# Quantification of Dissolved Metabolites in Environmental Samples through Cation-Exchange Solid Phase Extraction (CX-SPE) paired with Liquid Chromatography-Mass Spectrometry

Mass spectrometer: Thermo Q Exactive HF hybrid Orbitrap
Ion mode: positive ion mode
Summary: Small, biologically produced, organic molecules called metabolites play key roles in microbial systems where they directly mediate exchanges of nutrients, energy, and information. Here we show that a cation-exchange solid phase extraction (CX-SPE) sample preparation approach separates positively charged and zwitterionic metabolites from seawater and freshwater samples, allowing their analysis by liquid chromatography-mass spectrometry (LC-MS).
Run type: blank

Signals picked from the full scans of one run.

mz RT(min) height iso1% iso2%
208.934 21.07 2.8e4 - -
105.045 21.07 2.8e4 - -
310.877 21.15 8.2e4 - -
164.930 21.15 3.6e4 - -
244.906 21.15 2.6e4 - -
232.912 21.15 1.7e4 - -
438.845 21.22 1.6e4 - -
130.958 21.23 2.4e4 - -
294.874 21.23 1.7e4 - -
143.040 21.25 1.1e5 - -
296.918 21.25 5.1e4 - -
202.922 21.27 9.9e4 - -
120.024 21.27 3.3e4 - -
292.876 21.28 5.0e4 - -
105.045 21.30 2.9e4 - -
374.904 21.31 2.5e4 - -
486.865 21.31 1.8e4 - -
314.017 21.31 1.5e4 - -
318.900 21.33 5.6e4 - -
161.050 21.33 4.8e4 - -
380.900 21.33 2.9e4 - -
238.889 21.33 2.2e4 - -
121.966 21.33 2.0e4 - -
346.844 21.33 1.8e4 - -
274.936 21.33 1.6e4 - -
220.887 21.35 3.3e4 - -
203.956 21.35 3.2e4 - -
193.095 21.35 1.5e4 - -
380.875 21.36 3.5e4 - -
142.948 21.36 2.6e4 - -
424.864 21.36 2.1e4 - -
197.017 21.36 2.0e4 - -
332.869 21.36 2.0e4 - -
164.007 21.38 8.9e4 - -
145.076 21.38 8.4e4 - -
268.894 21.38 5.2e4 - -
119.040 21.38 3.1e4 - -
116.002 21.38 2.9e4 - -
105.045 21.38 2.7e4 - -
157.134 21.38 1.5e4 - -
136.950 21.40 2.9e4 - -
180.045 21.41 9.5e4 - -
376.849 21.41 3.2e4 - -
202.934 21.41 2.7e4 - -
452.881 21.41 1.8e4 - -
270.885 21.43 1.1e5 - -
402.883 21.43 3.7e4 - -
123.041 21.43 2.9e4 - -
162.929 21.44 5.5e4 - -
96.958 21.44 4.0e4 - -
184.920 21.44 3.2e4 - -
164.067 21.44 1.8e4 - -
340.882 21.46 7.7e4 - -
308.886 21.46 2.7e4 - -
208.939 21.46 2.3e4 - -
226.905 21.48 4.0e4 - -
526.884 21.48 2.1e4 - -
304.860 21.48 2.0e4 - -
250.892 21.49 5.1e4 - -
296.045 21.49 1.6e4 - -
76.040 21.53 1.1e5 - -
165.114 21.53 9.6e4 - -
101.108 21.53 7.4e4 - -
90.056 21.53 7.0e4 - -
144.077 21.53 7.0e4 - -
138.103 21.53 6.0e4 - -
150.103 21.53 5.5e4 - -
76.076 21.53 5.5e4 - -
82.066 21.53 4.4e4 - -
143.082 21.53 4.1e4 - -
143.118 21.53 2.3e4 - -
